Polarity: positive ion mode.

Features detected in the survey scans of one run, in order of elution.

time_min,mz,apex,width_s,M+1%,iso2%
0.07,138.975,6.2e1,15,-,-
0.08,384.835,6.4e1,22,-,-
0.13,149.931,5.5e1,3,-,-
0.19,383.834,6.5e1,11,-,-
0.21,380.839,6.6e1,6,-,-
0.29,385.839,4.8e1,10,-,-
0.30,147.942,8.3e1,6,-,-
0.30,185.984,4.8e1,10,-,-
0.33,380.836,6.4e1,12,-,-
0.34,149.933,5.9e1,20,-,-
0.35,382.839,6.4e1,4,-,-
0.36,382.834,6.7e1,9,-,-
0.38,297.079,7.4e1,19,-,-
0.40,182.964,1.2e2,16,-,-
0.47,182.966,1.1e2,8,-,-
0.50,138.975,4.9e1,23,-,-
0.51,382.834,6.9e1,12,-,-
0.54,147.941,8.8e1,11,-,-
0.55,384.835,7.2e1,11,-,-
0.57,186.977,1.8e2,10,-,-
0.57,139.986,1.3e2,35,-,-
0.57,383.840,5.6e1,10,-,-
0.58,186.951,8.6e1,6,-,-
0.63,297.080,7.9e1,12,-,-
0.63,140.954,5.7e1,5,-,-
0.63,149.933,5.1e1,3,-,-
0.63,137.964,5.2e1,3,-,-
0.64,383.834,5.8e1,9,-,-
0.65,149.935,5.2e1,4,-,-
0.66,128.951,7.4e1,10,-,-
0.66,116.953,5.5e1,19,-,-
0.67,281.050,5.0e1,6,-,-
0.69,255.938,6.9e1,4,-,-
0.70,432.851,1.5e2,5,-,-
0.70,418.868,7.9e1,4,-,-
0.71,130.020,5.0e1,5,-,-
0.72,314.914,1.2e2,4,-,-
0.72,401.886,1.1e2,3,-,-
0.72,313.913,8.8e1,6,-,-
0.72,417.874,8.0e1,5,-,-
0.72,675.793,7.7e1,4,-,-
0.72,623.801,6.6e1,4,-,-
0.72,733.763,5.3e1,3,-,-
0.72,625.798,5.0e1,3,-,-
0.73,575.819,1.0e2,4,-,-
0.73,671.819,1.0e2,4,-,-
0.73,776.762,8.2e1,4,-,-
0.73,817.759,7.4e1,3,-,-
0.73,631.799,7.4e1,5,-,-
0.73,170.065,7.3e1,5,-,-
0.73,800.759,6.3e1,3,-,-
0.73,145.017,6.1e1,5,-,-
0.73,860.735,5.5e1,4,-,-
0.73,866.721,5.4e1,3,-,-
0.73,730.779,5.2e1,3,-,-
0.73,779.756,5.0e1,3,-,-
0.73,484.858,4.9e1,4,-,-
0.74,528.856,1.7e2,4,47,60
0.74,658.814,1.6e2,4,-,-
0.74,670.819,1.4e2,3,-,-
0.74,560.826,1.3e2,4,-,-
0.74,201.972,1.3e2,5,-,-
0.74,689.792,1.2e2,2,-,-
0.74,130.966,1.2e2,5,-,-
0.74,428.892,9.2e1,5,-,-
0.74,427.897,8.8e1,4,-,-
0.74,818.746,8.6e1,3,-,-
0.74,646.793,8.3e1,4,-,-
0.74,697.780,7.9e1,3,-,-
0.74,804.751,7.8e1,3,-,-
0.74,784.744,7.8e1,4,77,-
0.74,759.766,7.1e1,4,-,-
0.74,384.917,7.0e1,5,-,-
0.74,781.751,6.6e1,3,-,-
0.74,768.755,6.5e1,4,-,-
0.74,736.769,6.0e1,2,-,-
0.74,756.771,6.0e1,3,-,-
0.74,820.740,6.0e1,4,-,-
0.74,258.994,5.9e1,4,-,-
0.74,897.712,4.8e1,2,-,-
0.74,576.820,1.5e2,4,-,-
0.74,426.894,1.5e2,5,-,-
0.74,476.839,1.5e2,4,-,-
0.74,674.796,1.4e2,3,-,-
0.74,243.012,1.3e2,5,-,-
0.74,642.828,1.3e2,5,-,-
0.74,832.736,1.3e2,4,65,-
0.74,592.806,1.3e2,4,-,-
0.74,430.856,1.3e2,4,-,-
0.74,672.817,1.3e2,4,-,-
0.74,662.791,1.1e2,3,-,-
0.74,446.860,1.1e2,4,-,-
0.74,645.798,9.7e1,4,-,-
0.74,711.771,9.2e1,3,-,-
0.74,632.798,9.1e1,4,-,-
0.74,673.803,8.3e1,4,-,-
0.74,754.763,8.3e1,3,-,-
0.74,545.831,8.3e1,4,-,-
0.74,762.758,8.2e1,3,78,-
0.74,382.920,8.1e1,4,-,-
0.74,532.831,7.7e1,5,55,-
0.74,747.764,7.5e1,4,-,-
0.74,630.810,7.3e1,2,-,-
0.74,803.758,7.2e1,4,-,-
0.74,696.772,6.9e1,5,-,-
0.74,812.745,6.5e1,3,83,-
0.74,284.920,6.3e1,5,-,-
0.74,801.757,6.1e1,3,-,-
0.74,300.900,5.8e1,4,-,-
0.74,751.761,5.7e1,3,-,-
0.74,796.746,5.7e1,4,-,-
0.74,863.727,5.6e1,4,-,-
0.74,829.728,5.2e1,3,-,-
0.74,853.734,5.0e1,3,-,-
0.74,683.782,4.9e1,4,-,-
0.75,462.842,1.7e2,4,-,-
0.75,114.988,1.4e2,6,-,-
0.75,218.911,1.4e2,4,-,-
0.75,202.968,1.3e2,5,-,-
0.75,478.820,1.3e2,4,-,-
0.75,215.920,1.2e2,5,-,-
0.75,676.782,9.6e1,4,62,-
0.75,734.748,9.4e1,4,-,-
0.75,559.834,9.4e1,4,-,-
0.75,775.748,9.3e1,4,-,-
0.75,348.865,8.3e1,3,-,-
0.75,199.279,8.1e1,3,-,-
0.75,723.759,7.3e1,4,-,-
0.75,713.758,7.2e1,4,-,-
0.75,202.929,6.9e1,3,-,-
0.75,126.992,6.5e1,5,-,-
0.75,861.727,6.5e1,4,-,-
0.75,732.763,6.4e1,3,-,-
0.75,875.723,5.7e1,4,-,-
0.75,868.721,5.0e1,3,-,-
0.75,566.814,4.8e1,4,-,-
0.77,448.828,1.5e2,6,-,-
0.79,466.798,2.0e2,2,-,-
0.80,212.840,1.5e2,3,-,-
0.80,1076.523,1.1e2,3,-,-
0.80,1094.510,9.1e1,3,-,-
0.80,1174.487,8.2e1,2,-,-
0.80,1071.543,6.7e1,5,-,-
0.80,1240.464,6.7e1,3,-,-
0.80,932.571,9.1e1,2,-,-
0.80,1212.469,9.0e1,3,-,-
0.80,1330.425,8.4e1,2,-,-
0.80,1057.531,7.9e1,4,-,-
0.82,1073.534,8.5e1,3,-,-
0.83,909.559,2.0e2,2,-,-
0.83,848.564,2.0e2,4,-,-
0.83,628.689,1.9e2,5,-,-
0.83,947.523,1.8e2,3,-,-
0.83,830.599,1.2e2,5,-,-
0.83,527.736,1.2e2,3,-,-
0.83,770.641,8.6e1,2,-,-
0.83,426.788,8.4e1,4,-,-
0.83,630.690,8.2e1,3,-,-
0.83,731.638,7.6e1,4,-,-
0.84,608.705,1.4e2,4,-,-
0.84,185.029,1.3e2,6,-,-
0.84,914.651,6.1e1,4,-,-
0.85,104.353,1.9e2,3,-,-
0.85,120.064,1.5e2,11,-,-
0.85,105.109,1.4e2,8,-,-
0.85,627.770,8.6e1,3,-,-
0.85,425.860,8.4e1,3,-,-
0.85,728.721,8.4e1,3,-,-
0.85,829.673,7.1e1,3,-,-
0.85,932.618,5.3e1,3,-,-
0.85,279.041,5.1e1,5,-,-
0.85,712.734,5.1e1,3,-,-
0.85,629.762,4.9e1,4,-,-
0.85,214.056,1.1e2,4,-,-
0.85,102.054,1.1e2,11,-,-
0.85,249.034,9.4e1,8,-,-
0.85,324.914,8.7e1,3,-,-
0.85,382.959,8.1e1,4,-,-
0.85,515.693,7.8e1,4,-,-
0.85,223.969,6.3e1,3,-,-
0.86,159.073,7.6e1,7,-,-
0.86,176.101,6.8e1,7,-,-
0.86,510.841,5.7e1,4,-,-
0.87,297.080,5.7e1,5,-,-
0.87,414.743,5.5e1,3,-,-
0.88,556.060,6.0e1,3,-,-
0.91,444.058,8.6e1,3,-,-
0.91,427.073,6.0e1,3,-,-
0.91,281.044,4.9e1,6,-,-
0.91,501.945,1.3e2,3,-,-
0.91,616.910,9.5e1,2,-,-
0.91,134.044,6.8e1,13,-,-
0.92,614.912,1.6e2,4,-,-
0.92,497.985,1.4e2,5,-,-
0.92,988.967,1.1e2,5,-,-
0.92,527.143,5.9e1,4,-,-
0.92,919.046,5.8e1,3,-,-
0.92,500.945,5.4e1,5,-,-
0.93,517.959,8.9e1,3,-,-
0.93,623.049,6.0e1,4,-,-
0.93,785.093,5.8e1,5,-,-
0.94,346.042,1.9e2,3,-,-
0.94,177.040,1.3e2,10,-,-
0.94,337.080,1.1e2,6,-,-
0.94,515.088,8.8e1,6,-,-
0.94,784.073,6.0e1,4,-,-
0.94,685.145,5.4e1,5,-,-
0.95,337.085,1.1e2,5,-,-
0.95,247.040,7.1e1,7,-,-
0.95,499.107,6.0e1,6,-,-
0.95,306.993,5.6e1,3,-,-
0.95,769.071,4.8e1,6,-,-
0.96,118.084,1.5e2,4,-,-
0.96,179.047,7.5e1,4,-,-
0.96,533.055,6.4e1,3,-,-
0.96,304.145,5.5e1,17,-,-
0.96,783.086,1.6e2,5,35,-
0.96,380.077,7.2e1,6,-,-
0.96,479.014,5.7e1,6,-,-
0.97,950.998,2.0e2,5,37,-
0.97,460.019,1.9e2,8,29,-
0.97,937.003,1.4e2,6,56,-
0.97,819.103,1.1e2,5,-,-
0.97,553.102,1.0e2,4,-,-
0.97,571.091,1.0e2,3,-,-
0.97,233.994,8.5e1,3,-,-
0.97,555.121,7.8e1,5,-,-
0.97,182.028,7.2e1,6,-,-
0.97,921.014,6.9e1,4,-,-
0.97,822.072,6.7e1,4,-,-
0.97,640.058,6.6e1,5,-,-
0.97,325.072,6.2e1,4,-,-
0.97,184.072,6.0e1,7,-,-
0.97,129.018,5.1e1,8,-,-
0.97,504.164,5.0e1,3,-,-
0.98,482.102,1.8e2,5,-,-
0.98,954.964,1.7e2,4,44,74
0.98,935.020,1.7e2,4,50,-
0.98,462.005,1.7e2,5,-,-
0.98,913.047,1.6e2,3,49,47
0.98,972.976,1.3e2,4,-,-
0.98,804.117,1.3e2,5,-,-
0.98,557.104,1.3e2,4,26,-
0.98,745.136,1.3e2,4,40,32
0.98,553.111,1.2e2,4,-,-
0.98,490.168,1.2e2,4,-,-
0.98,931.014,1.1e2,6,53,67
0.98,700.036,1.1e2,5,-,-
0.98,833.088,1.0e2,5,-,-
0.98,344.078,9.3e1,5,-,-
0.98,141.016,8.8e1,7,-,-
0.98,664.103,8.3e1,5,-,-
0.98,380.068,7.9e1,5,-,-
0.98,505.150,7.8e1,3,-,-
0.98,899.036,7.8e1,5,-,-
0.98,545.125,7.7e1,4,-,-
0.98,462.175,7.5e1,7,-,-
0.98,132.047,7.4e1,5,-,-
0.98,953.998,6.7e1,6,-,-
0.98,795.143,6.6e1,3,-,-
0.98,652.223,6.3e1,5,-,-
0.98,897.058,5.8e1,3,-,-
0.98,974.977,5.6e1,3,-,-
0.98,652.028,5.1e1,6,-,-
0.98,178.036,4.9e1,8,-,-
0.99,834.085,1.7e2,3,43,-
0.99,146.062,1.5e2,5,-,-
0.99,348.065,1.2e2,4,-,-
0.99,966.969,1.2e2,3,59,-
0.99,438.045,8.4e1,6,-,-
0.99,497.979,8.0e1,4,-,-
0.99,244.087,7.1e1,5,-,-
0.99,594.057,5.9e1,7,-,-
0.99,610.020,5.6e1,4,-,-
0.99,377.042,5.4e1,6,-,-
0.99,851.051,4.9e1,3,-,-
1.00,491.968,1.4e2,7,-,-
1.00,704.026,7.5e1,4,-,-
1.00,184.017,5.9e1,7,-,-
1.00,479.962,5.2e1,4,-,-
1.00,414.012,4.9e1,6,-,-
1.02,230.986,1.6e2,14,-,-
1.04,533.059,6.9e1,12,-,-
1.05,462.021,7.2e1,5,-,-
1.06,382.969,6.0e1,14,-,-
1.06,306.992,4.8e1,7,-,-
1.07,533.050,8.0e1,5,-,-
1.07,140.992,5.3e1,5,-,-
1.08,201.971,6.7e1,6,-,-
1.09,273.967,5.9e1,8,-,-
1.09,322.968,5.3e1,5,-,-
1.10,172.977,6.3e1,9,-,-
1.11,201.968,6.4e1,14,-,-
1.11,273.962,5.5e1,5,-,-
1.15,185.971,5.9e1,11,-,-
1.15,321.961,5.7e1,5,-,-
1.15,291.011,5.6e1,9,-,-
1.16,250.964,8.1e1,6,-,-
1.16,238.944,7.6e1,4,-,-
1.16,169.974,5.5e1,8,-,-
1.16,234.958,5.2e1,8,-,-
1.17,277.968,1.2e2,5,-,-
1.17,396.986,9.6e1,9,-,-
1.17,250.967,8.9e1,10,-,-
1.17,328.957,4.9e1,4,-,-
1.18,229.966,1.6e2,13,-,-
1.18,322.966,1.4e2,5,-,-
1.18,452.846,6.5e1,7,-,-
1.18,277.025,5.4e1,3,-,-
1.18,190.947,5.4e1,9,-,-
1.18,398.978,5.2e1,6,-,-
1.18,236.950,1.8e2,10,10,-
1.18,364.968,7.5e1,7,-,-
1.18,187.981,5.5e1,4,-,-
1.19,450.849,5.5e1,9,-,-
1.23,177.040,1.9e2,8,-,-
1.23,271.967,1.1e2,19,-,-
1.23,278.962,6.6e1,4,-,-
1.23,408.981,5.7e1,4,-,-
1.23,230.978,5.5e1,3,-,-
1.24,281.046,7.8e1,13,-,-
1.24,129.017,5.5e1,13,-,-
1.24,410.983,4.9e1,3,-,-
1.25,158.964,6.8e1,9,-,-
1.25,110.008,6.3e1,24,-,-
1.28,182.963,8.7e1,15,-,-
1.28,273.969,5.8e1,5,-,-
1.28,128.951,5.3e1,24,-,-
1.29,243.972,4.8e1,5,-,-
1.30,182.029,9.0e1,3,-,-
1.30,718.024,7.2e1,3,-,-
1.30,356.150,6.9e1,3,-,-
1.31,481.949,1.6e2,3,-,-
1.32,277.026,1.0e2,9,-,-
1.33,142.989,6.8e1,25,-,-
1.34,140.994,1.3e2,40,-,-
1.34,158.960,9.1e1,13,-,-
1.34,169.035,6.0e1,6,-,-
1.35,101.965,1.4e2,61,-,-
1.36,186.975,1.4e2,15,-,-
1.37,150.056,1.4e2,8,-,-
1.37,114.957,8.8e1,25,-,-
1.37,281.047,5.6e1,28,-,-
1.41,133.031,8.1e1,8,-,-
1.42,340.077,1.1e2,8,-,-
1.45,117.960,6.7e1,19,-,-
1.45,233.056,7.9e1,9,-,-
1.46,139.987,8.7e1,29,-,-
1.48,454.986,5.1e1,7,-,-
1.49,482.101,1.8e2,7,-,-
1.49,437.966,9.5e1,8,-,-
1.50,294.956,1.1e2,11,-,-
1.50,438.972,9.5e1,5,-,-
1.50,393.984,9.3e1,6,-,-
1.50,139.000,7.3e1,9,-,-
1.50,201.956,5.2e1,6,-,-
1.51,291.966,1.6e2,8,-,-
1.51,129.017,1.1e2,8,-,-
1.51,443.982,6.5e1,9,-,-
1.51,123.053,5.2e1,5,-,-
1.51,682.979,6.3e1,6,-,-
1.53,364.957,6.9e1,6,-,-
1.55,361.948,1.0e2,5,28,-
1.56,682.990,6.1e1,6,-,-
1.56,145.047,5.0e1,8,-,-
1.56,211.962,1.4e2,4,15,-
1.56,393.994,6.0e1,5,-,-
1.56,197.047,5.0e1,5,-,-
1.57,277.027,8.0e1,7,-,-
1.58,475.997,1.4e2,7,20,24
1.58,460.018,1.1e2,8,-,-
1.58,931.009,8.9e1,4,42,75
1.58,412.007,8.5e1,8,-,-
1.58,294.976,7.9e1,4,-,-
1.58,130.045,7.1e1,6,-,-
1.58,641.019,5.8e1,5,-,-
1.58,147.936,5.8e1,3,-,-
1.58,467.968,5.3e1,4,-,-
1.60,968.971,1.5e2,5,43,78
1.60,396.048,1.1e2,6,19,-
1.60,416.005,8.4e1,8,-,-
1.60,198.038,7.0e1,7,-,-
1.60,413.002,7.0e1,10,-,-
1.60,486.969,5.0e1,4,-,-
1.61,251.963,1.1e2,8,-,-
1.61,292.986,9.5e1,6,-,-
1.61,461.993,5.5e1,4,-,-
1.61,453.844,5.4e1,9,-,-
1.61,952.987,5.3e1,5,-,-
1.61,297.948,4.8e1,8,-,-
1.62,414.011,1.7e2,8,-,-
1.62,146.062,1.7e2,9,-,-
1.62,178.033,1.3e2,9,-,-
1.62,732.040,9.1e1,6,30,-
1.62,297.079,8.2e1,19,-,-
1.62,257.970,7.0e1,6,-,-
1.62,253.957,6.8e1,10,-,-
1.62,467.959,5.1e1,7,-,-
1.62,229.968,4.9e1,3,-,-
1.62,281.045,5.4e1,4,-,-
